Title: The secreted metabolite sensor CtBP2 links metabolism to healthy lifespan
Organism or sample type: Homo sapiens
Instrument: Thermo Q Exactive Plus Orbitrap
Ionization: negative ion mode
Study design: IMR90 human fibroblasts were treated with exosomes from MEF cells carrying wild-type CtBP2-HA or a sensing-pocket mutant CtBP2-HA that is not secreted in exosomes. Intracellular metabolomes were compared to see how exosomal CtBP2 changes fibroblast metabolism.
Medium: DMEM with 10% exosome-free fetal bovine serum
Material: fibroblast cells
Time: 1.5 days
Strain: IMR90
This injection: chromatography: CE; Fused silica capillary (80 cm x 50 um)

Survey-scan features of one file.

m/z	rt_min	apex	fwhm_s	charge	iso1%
76.970	7.30	1.8e4	7	-	-
161.057	7.30	7.9e3	3	-	-
423.029	7.30	7.4e3	3	-	-
258.038	7.31	5.7e4	3	1	8
176.936	7.31	3.1e4	9	-	-
488.877	7.31	2.4e4	11	-	-
586.854	7.31	1.2e4	10	-	-
229.083	7.31	1.2e4	4	1	11
356.015	7.31	1.1e4	3	-	-
242.080	7.31	9.0e3	6	-	-
171.006	7.31	8.4e3	4	-	-
261.028	7.31	6.4e3	3	-	-
352.890	7.31	5.9e3	18	-	-
194.946	7.32	2.2e5	27	-	-
292.923	7.32	1.2e5	25	-	-
390.900	7.32	5.6e4	12	-	-
108.996	7.32	3.8e4	4	-	-
512.822	7.32	1.7e4	11	1	10
206.067	7.32	8.1e3	3	-	-
203.067	7.34	9.4e3	3	-	-
414.845	7.34	5.6e3	11	-	-
259.013	7.34	8.0e3	3	-	-
436.965	7.35	7.3e3	4	-	-
241.012	7.36	5.2e4	4	1	7
171.139	7.36	2.8e4	3	1	9
338.988	7.36	1.2e4	4	-	-
246.073	7.36	7.3e3	3	-	-
188.093	7.37	1.7e4	3	-	-
727.872	7.37	5.3e3	5	-	-
140.012	7.38	2.3e5	3	-	-
237.989	7.39	8.4e4	4	1	3
335.965	7.39	3.1e4	4	1	5
433.942	7.39	1.8e4	4	-	-
574.961	7.39	1.1e4	3	-	-
281.031	7.39	9.7e3	3	-	-
672.938	7.39	8.0e3	3	-	-
379.007	7.39	7.1e3	3	-	-
476.984	7.39	6.7e3	3	-	-
217.989	7.39	5.4e3	3	-	-
531.919	7.40	2.0e4	4	-	-
231.044	7.40	1.7e4	3	1	9
629.896	7.40	1.2e4	5	-	-
94.981	7.42	5.2e4	4	-	-
108.996	7.42	3.9e4	10	-	-
76.970	7.43	1.8e4	3	-	-
334.879	7.43	1.4e4	8	-	-
236.903	7.43	1.3e4	21	-	-
141.017	7.43	9.2e3	3	1	9
432.856	7.43	7.9e3	8	-	-
190.072	7.44	3.8e4	3	1	9
75.562	7.44	1.9e4	32	-	-
512.822	7.44	1.9e4	8	-	-
288.049	7.44	1.1e4	3	-	-
412.882	7.44	6.5e3	12	-	-
414.845	7.44	5.7e3	7	-	-
386.025	7.44	5.4e3	3	-	-
409.145	7.44	4.9e3	20	-	-
176.936	7.45	3.1e4	10	-	-
610.799	7.45	2.2e4	7	1	6
253.050	7.45	1.4e4	4	-	-
586.854	7.45	1.2e4	7	-	-
151.040	7.45	9.8e3	4	-	-
98.974	7.45	6.0e3	13	-	-
314.905	7.45	5.8e3	25	-	-
510.859	7.45	5.7e3	9	-	-
301.044	7.45	4.8e3	4	-	-
203.067	7.46	1.6e4	4	1	11
99.009	7.47	1.5e4	2	-	-
254.913	7.47	8.6e3	20	-	-
207.012	7.47	5.0e3	24	-	-
289.033	7.47	1.5e4	4	1	12
193.035	7.47	1.1e4	4	-	-
187.072	7.47	7.8e3	4	-	-
191.056	7.48	6.0e4	3	1	8
387.010	7.48	7.0e3	3	-	-
291.012	7.48	5.9e3	3	-	-
423.161	7.48	5.7e3	9	1	27
158.925	7.49	1.0e4	23	-	-
190.054	7.50	8.6e4	4	-	-
94.981	7.50	4.6e4	3	-	-
288.031	7.50	1.3e4	3	-	-
348.031	7.51	9.8e3	4	-	-
134.047	7.51	5.3e3	2	-	-
250.054	7.52	1.1e5	4	1	13
399.095	7.52	5.4e4	3	1	13
398.098	7.52	1.2e4	4	1	14
195.051	7.53	1.4e5	7	1	7
293.028	7.53	3.2e4	7	1	9
446.112	7.53	1.4e4	3	1	19
871.077	7.53	5.5e3	3	1	27
331.555	7.53	2.3e5	4	2	22
762.095	7.53	9.6e4	4	1	25
157.123	7.53	5.0e4	4	1	9
94.980	7.53	4.2e4	16	-	-
108.996	7.53	3.5e4	4	-	-
860.072	7.53	1.8e4	4	1	30
629.134	7.53	1.4e4	3	1	20
529.062	7.53	1.3e4	4	1	15
134.047	7.53	1.1e4	3	-	-
391.004	7.53	1.1e4	6	-	-
306.568	7.53	9.5e3	2	-	-
308.098	7.53	7.8e3	5	1	17
322.044	7.54	2.8e4	4	1	9
73.793	7.54	1.9e4	4	-	-
290.088	7.54	1.9e4	4	1	16
76.970	7.54	1.8e4	7	-	-
809.093	7.54	1.5e4	4	1	30
958.049	7.54	9.1e3	4	1	30
98.974	7.54	7.6e3	9	-	-
151.026	7.54	7.6e3	4	-	-
613.139	7.55	2.1e5	4	1	20
711.116	7.55	5.4e4	4	1	26
160.061	7.55	2.1e4	2	-	-
121.029	7.55	7.1e3	4	-	-
907.071	7.55	5.9e3	4	-	-
160.061	7.59	1.0e5	4	1	6
258.038	7.59	2.3e4	4	1	9
290.010	7.60	9.2e3	4	-	-
78.960	7.60	7.9e3	7	-	-
192.066	7.60	6.8e3	4	-	-
219.062	7.60	5.2e3	5	-	-
143.108	7.60	5.7e3	5	-	-
905.075	7.62	1.9e4	4	1	29
305.058	7.62	1.5e4	5	-	-
856.088	7.62	1.4e4	3	-	-
193.035	7.63	1.1e4	5	-	-
185.022	7.63	7.7e3	4	-	-
758.110	7.64	6.9e4	5	2	56
604.069	7.64	4.8e4	4	1	20
78.793	7.64	2.3e4	4	-	-
807.599	7.64	1.4e4	6	2	142
759.610	7.64	1.1e4	5	-	-
671.123	7.64	8.2e3	5	1	32
978.491	7.64	7.1e3	5	-	-
720.613	7.64	5.5e3	4	-	-
1011.149	7.64	5.5e3	4	-	-
682.014	7.65	7.1e4	5	1	14
301.531	7.65	3.2e4	4	2	22
181.050	7.65	2.9e4	4	1	11
710.620	7.65	1.7e4	4	2	66
880.514	7.65	1.2e4	3	3	87
203.043	7.65	1.2e4	4	3	31
254.078	7.65	8.6e3	4	-	-
946.167	7.65	5.2e3	5	3	130
769.101	7.65	5.1e3	4	-	-
296.063	7.66	2.6e4	4	2	27
316.059	7.66	6.6e3	4	-	-
355.055	7.66	4.8e3	5	-	-
272.089	7.66	1.1e5	5	1	10
917.221	7.66	9.3e4	4	2	81
304.061	7.66	8.5e4	5	1	29
660.132	7.66	8.0e4	4	2	48
966.210	7.66	8.0e4	4	2	88
338.048	7.66	7.9e4	4	1	11
306.076	7.66	7.4e4	4	1	12
354.057	7.66	6.0e4	5	2	24
1015.198	7.66	4.2e4	4	2	65
848.522	7.66	1.4e4	2	3	90
847.855	7.66	1.2e4	3	-	-
905.685	7.66	1.2e4	3	2	75
913.507	7.66	1.2e4	2	1	35
76.268	7.66	9.5e3	4	-	-
945.832	7.66	8.2e3	3	-	-
954.675	7.66	8.1e3	3	2	89
152.788	7.66	7.5e3	4	-	-
615.135	7.66	5.7e3	3	-	-
588.074	7.67	1.6e5	3	1	20
293.534	7.67	8.4e4	3	2	23
807.098	7.67	8.2e4	6	-	-
709.622	7.67	7.4e4	5	-	-
192.033	7.67	3.2e4	4	-	-
759.110	7.67	2.5e4	5	1	16
633.126	7.67	2.3e4	5	1	27
649.100	7.67	1.4e4	4	1	16
176.056	7.67	1.2e4	3	-	-
697.586	7.67	1.2e4	3	2	43
856.589	7.67	9.5e3	5	-	-
746.574	7.67	9.0e3	4	2	61
648.598	7.67	7.3e3	3	-	-
731.103	7.67	7.0e3	6	-	-
913.840	7.67	6.4e3	4	-	-
720.112	7.67	6.2e3	3	-	-
978.825	7.67	5.7e3	4	-	-
307.064	7.67	5.7e3	5	2	35
128.035	7.67	5.4e3	6	-	-
76.970	7.68	1.6e4	4	-	-
686.051	7.68	1.4e4	3	-	-
98.974	7.68	6.7e3	12	-	-
108.996	7.69	3.9e4	20	-	-
260.023	7.69	2.2e4	3	1	13
173.057	7.69	9.4e3	3	-	-
235.039	7.69	5.9e3	5	-	-
176.936	7.71	2.8e4	4	-	-
292.923	7.72	1.1e5	4	-	-
390.900	7.72	5.1e4	4	-	-
488.877	7.72	2.3e4	3	-	-
610.799	7.72	1.9e4	3	-	-
236.903	7.72	1.1e4	3	-	-
586.854	7.72	1.0e4	3	-	-
158.925	7.72	9.6e3	4	-	-
